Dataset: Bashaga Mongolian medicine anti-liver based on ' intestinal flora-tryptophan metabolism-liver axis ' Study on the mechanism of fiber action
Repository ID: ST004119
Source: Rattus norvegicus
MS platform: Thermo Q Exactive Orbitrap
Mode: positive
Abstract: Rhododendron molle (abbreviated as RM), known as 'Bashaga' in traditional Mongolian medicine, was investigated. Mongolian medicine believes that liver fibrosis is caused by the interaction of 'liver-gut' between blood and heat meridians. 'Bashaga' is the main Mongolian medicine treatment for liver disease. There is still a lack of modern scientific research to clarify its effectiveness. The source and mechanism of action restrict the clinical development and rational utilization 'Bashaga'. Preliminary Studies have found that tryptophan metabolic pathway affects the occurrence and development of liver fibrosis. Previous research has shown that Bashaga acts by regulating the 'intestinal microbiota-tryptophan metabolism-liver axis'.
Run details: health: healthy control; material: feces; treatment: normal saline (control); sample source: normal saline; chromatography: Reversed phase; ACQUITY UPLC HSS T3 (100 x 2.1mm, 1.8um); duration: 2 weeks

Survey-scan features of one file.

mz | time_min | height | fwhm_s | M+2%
191.1796 | 11.10 | 1.6e6 | 8 | -
315.2685 | 11.10 | 1.4e6 | 8 | -
215.1797 | 11.10 | 1.4e6 | 8 | -
233.1901 | 11.10 | 1.3e6 | 8 | -
205.1953 | 11.10 | 1.3e6 | 8 | -
231.2110 | 11.10 | 1.2e6 | 8 | -
245.2262 | 11.10 | 1.2e6 | 8 | -
133.1015 | 11.10 | 1.2e6 | 8 | -
201.1640 | 11.10 | 1.1e6 | 8 | -
219.1745 | 11.10 | 1.0e6 | 8 | -
643.4543 | 11.10 | 9.0e5 | 17 | -
163.1484 | 11.10 | 9.0e5 | 13 | -
611.4650 | 11.10 | 8.8e5 | 36 | -
631.4552 | 11.10 | 8.6e5 | 8 | -
371.2408 | 11.10 | 8.3e5 | 8 | -
161.1326 | 11.10 | 7.3e5 | 8 | -
611.4288 | 11.10 | 6.8e5 | 21 | -
629.4389 | 11.10 | 6.4e5 | 13 | -
629.4753 | 11.10 | 5.2e5 | 32 | -
135.1171 | 11.10 | 5.2e5 | 11 | -
123.1172 | 11.10 | 4.5e5 | 13 | -
243.2110 | 11.10 | 4.3e5 | 8 | -
737.5015 | 11.10 | 3.8e5 | 15 | -
473.3091 | 11.10 | 2.8e5 | 43 | -
498.3279 | 11.10 | 2.6e5 | 45 | -
483.3084 | 11.14 | 2.3e6 | 8 | -
558.3381 | 11.14 | 2.1e6 | 8 | -
457.3504 | 11.14 | 2.1e6 | 8 | -
284.2949 | 11.14 | 1.3e6 | 11 | -
413.3239 | 11.14 | 1.3e6 | 6 | -
754.5309 | 11.14 | 1.3e6 | 8 | -
429.3368 | 11.14 | 1.2e6 | 11 | -
369.2978 | 11.14 | 1.1e6 | 6 | -
408.3687 | 11.14 | 1.1e6 | 6 | -
397.3834 | 11.14 | 1.0e6 | 15 | -
391.3423 | 11.14 | 1.0e6 | 6 | -
544.8693 | 11.14 | 7.5e5 | 8 | -
715.4602 | 11.14 | 7.1e5 | 6 | -
710.5038 | 11.14 | 6.8e5 | 6 | -
383.3426 | 11.14 | 6.5e5 | 15 | -
522.8561 | 11.14 | 6.4e5 | 8 | -
498.3642 | 11.14 | 6.2e5 | 8 | -
661.4067 | 11.14 | 6.1e5 | 17 | -
501.3427 | 11.14 | 3.9e5 | 13 | -
514.3112 | 11.17 | 2.2e6 | 6 | -
445.3317 | 11.17 | 2.1e6 | 8 | -
536.3248 | 11.17 | 2.1e6 | 8 | -
431.3527 | 11.17 | 4.4e5 | 19 | -
666.4772 | 11.17 | 3.9e5 | 17 | -
431.3885 | 11.17 | 3.4e5 | 17 | -
577.4112 | 11.21 | 1.3e6 | 6 | -
489.8208 | 11.21 | 1.1e6 | 9 | -
492.2983 | 11.21 | 8.2e5 | 6 | -
555.3983 | 11.24 | 1.8e6 | 6 | -
645.4699 | 11.24 | 1.7e6 | 34 | -
395.2206 | 11.24 | 1.4e6 | 6 | -
558.3795 | 11.24 | 8.0e5 | 11 | -
632.4943 | 11.24 | 4.3e5 | 36 | -
643.4907 | 11.24 | 3.7e5 | 47 | -
475.7877 | 11.24 | 3.5e5 | 17 | -
190.0503 | 11.24 | 2.0e5 | 19 | -
663.3568 | 11.24 | 1.8e5 | 30 | -
200.2278 | 11.28 | 2.1e6 | 96 | -
362.3055 | 11.28 | 1.0e6 | 6 | -
396.3475 | 11.28 | 7.8e5 | 13 | -
230.1402 | 11.28 | 4.7e5 | 51 | -
442.3015 | 11.28 | 3.6e5 | 143 | -
465.1657 | 11.28 | 3.0e5 | 28 | -
243.0841 | 11.28 | 2.8e5 | 34 | -
270.3004 | 11.28 | 2.7e5 | 38 | -
721.5767 | 11.28 | 2.2e5 | 13 | -
728.4059 | 11.28 | 2.0e5 | 34 | -
511.8739 | 11.31 | 1.8e6 | 6 | -
514.3521 | 11.31 | 1.5e6 | 6 | -
647.4858 | 11.31 | 1.3e6 | 19 | -
297.2424 | 11.31 | 4.9e5 | 15 | -
677.4961 | 11.31 | 3.3e5 | 13 | -
589.4455 | 11.31 | 2.9e5 | 17 | -
173.0858 | 11.31 | 2.6e5 | 28 | -
162.9071 | 11.31 | 2.4e5 | 26 | -
697.4501 | 11.35 | 1.1e6 | 6 | -
219.1745 | 11.38 | 2.2e6 | 9 | -
916.6570 | 11.38 | 2.2e6 | 7 | -
259.2058 | 11.38 | 2.2e6 | 9 | -
177.1640 | 11.38 | 2.1e6 | 9 | -
384.3474 | 11.38 | 1.6e6 | 15 | -
413.3416 | 11.38 | 1.5e6 | 13 | -
215.1796 | 11.38 | 1.4e6 | 9 | -
175.1485 | 11.38 | 1.3e6 | 9 | -
921.6123 | 11.38 | 1.3e6 | 7 | -
425.3782 | 11.38 | 5.9e5 | 13 | -
691.5475 | 11.38 | 4.7e5 | 15 | -
612.4680 | 11.38 | 3.9e5 | 36 | -
454.3379 | 11.38 | 3.4e5 | 15 | -
605.4765 | 11.38 | 3.0e5 | 21 | -
315.1782 | 11.38 | 2.4e5 | 15 | -
483.3817 | 11.42 | 2.2e6 | 7 | -
877.5854 | 11.42 | 1.5e6 | 6 | -
453.3341 | 11.42 | 6.8e5 | 11 | -
445.2775 | 11.42 | 4.4e5 | 17 | -
397.3467 | 11.42 | 3.6e5 | 11 | -
695.5210 | 11.42 | 3.1e5 | 13 | -
689.4947 | 11.42 | 3.0e5 | 26 | -
591.4604 | 11.46 | 2.0e6 | 9 | -
833.5591 | 11.46 | 1.9e6 | 6 | -
469.3290 | 11.46 | 1.2e6 | 9 | -
380.2095 | 11.46 | 1.1e6 | 13 | -
479.3499 | 11.46 | 9.8e5 | 13 | -
429.3364 | 11.46 | 8.5e5 | 11 | -
110.5222 | 11.46 | 8.4e5 | 28 | -
340.2848 | 11.46 | 7.9e5 | 11 | -
455.3143 | 11.46 | 6.5e5 | 17 | -
587.4102 | 11.46 | 6.4e5 | 17 | -
418.3442 | 11.46 | 4.4e5 | 13 | -
573.4127 | 11.46 | 3.8e5 | 26 | -
357.2788 | 11.46 | 3.4e5 | 19 | -
599.4121 | 11.46 | 3.2e5 | 11 | -
675.3192 | 11.46 | 2.7e5 | 21 | -
514.3230 | 11.46 | 2.3e5 | 21 | -
311.1854 | 11.46 | 2.2e5 | 19 | -
158.1542 | 11.46 | 2.0e5 | 26 | -
789.5329 | 11.49 | 1.5e6 | 9 | -
439.3575 | 11.49 | 9.8e5 | 9 | -
137.0251 | 11.49 | 2.5e5 | 17 | -
125.0713 | 11.49 | 2.4e5 | 32 | -
270.3308 | 11.49 | 2.0e5 | 19 | -
422.2752 | 11.49 | 1.9e5 | 45 | -
745.5072 | 11.53 | 1.6e6 | 6 | -
130.1552 | 11.53 | 8.4e5 | 58 | -
277.2165 | 11.53 | 4.4e5 | 53 | -
360.2279 | 11.53 | 3.2e5 | 11 | -
501.3554 | 11.53 | 2.9e5 | 26 | -
457.3504 | 11.53 | 2.8e5 | 19 | -
326.3782 | 11.53 | 2.8e5 | 41 | -
476.4105 | 11.53 | 2.4e5 | 17 | -
507.2313 | 11.53 | 2.2e5 | 19 | -
641.4754 | 11.53 | 2.1e5 | 13 | -
358.2954 | 11.53 | 1.8e5 | 17 | -
701.4807 | 11.56 | 1.8e6 | 9 | -
645.4124 | 11.56 | 1.2e6 | 15 | -
483.3447 | 11.56 | 1.2e6 | 9 | -
657.4547 | 11.56 | 1.2e6 | 7 | -
631.4908 | 11.56 | 1.1e6 | 36 | -
457.3310 | 11.56 | 6.0e5 | 11 | -
627.4605 | 11.56 | 5.7e5 | 58 | -
689.4004 | 11.56 | 4.9e5 | 60 | -
415.3572 | 11.56 | 4.5e5 | 11 | -
455.3497 | 11.56 | 4.3e5 | 9 | -
716.4419 | 11.56 | 2.9e5 | 28 | -
461.3626 | 11.56 | 2.9e5 | 9 | -
330.3005 | 11.56 | 2.2e5 | 9 | -
383.3305 | 11.56 | 1.9e5 | 15 | -
293.2476 | 11.60 | 1.8e6 | 9 | -
284.2949 | 11.60 | 1.6e6 | 11 | -
412.2544 | 11.60 | 4.3e5 | 81 | -
557.4572 | 11.60 | 2.5e5 | 19 | -
477.3587 | 11.60 | 2.5e5 | 15 | -
369.3514 | 11.60 | 1.9e5 | 11 | -
693.3294 | 11.60 | 1.9e5 | 26 | -
331.2676 | 11.60 | 1.7e5 | 13 | -
569.4029 | 11.64 | 1.9e6 | 6 | -
520.4216 | 11.64 | 1.8e6 | 6 | -
447.3472 | 11.64 | 6.2e5 | 26 | -
441.3732 | 11.67 | 1.3e6 | 11 | -
281.2478 | 11.67 | 1.0e6 | 11 | -
309.2788 | 11.67 | 7.9e5 | 13 | -
263.2373 | 11.67 | 5.4e5 | 11 | -
393.2979 | 11.67 | 4.7e5 | 30 | -
423.3626 | 11.67 | 3.2e5 | 19 | -
470.2760 | 11.67 | 2.9e5 | 28 | -
637.4417 | 11.67 | 2.6e5 | 30 | -
302.1858 | 11.67 | 2.4e5 | 17 | -
849.6315 | 11.67 | 1.7e5 | 24 | -
417.3003 | 11.71 | 1.3e6 | 11 | -
593.4778 | 11.71 | 1.2e6 | 24 | -
577.4831 | 11.71 | 9.1e5 | 19 | -
412.3659 | 11.71 | 7.0e5 | 11 | -
165.0913 | 11.71 | 6.6e5 | 9 | -
131.1653 | 11.71 | 5.3e5 | 101 | -
468.3901 | 11.71 | 4.7e5 | 51 | -
359.2021 | 11.71 | 2.7e5 | 9 | -
854.1320 | 11.71 | 2.7e5 | 21 | -
138.0175 | 11.71 | 2.2e5 | 19 | -
451.3190 | 11.71 | 2.0e5 | 13 | -
528.3184 | 11.71 | 1.5e5 | 30 | -
411.3624 | 11.74 | 1.5e6 | 11 | -
186.2220 | 11.74 | 2.7e5 | 64 | -
443.3524 | 11.78 | 1.4e6 | 21 | -
310.3107 | 11.78 | 5.3e5 | 9 | -
412.2333 | 11.78 | 4.3e5 | 97 | -
403.7484 | 11.78 | 2.9e5 | 15 | -
622.5050 | 11.78 | 2.5e5 | 22 | -
572.3643 | 11.78 | 2.0e5 | 36 | -
587.4669 | 11.81 | 3.3e5 | 62 | -
777.5753 | 11.81 | 3.2e5 | 24 | -
628.4630 | 11.81 | 3.1e5 | 11 | -
670.3645 | 11.81 | 2.7e5 | 49 | -
383.3675 | 11.81 | 2.4e5 | 11 | -
210.1573 | 11.81 | 2.0e5 | 60 | -
119.1263 | 11.81 | 1.1e5 | 9 | -
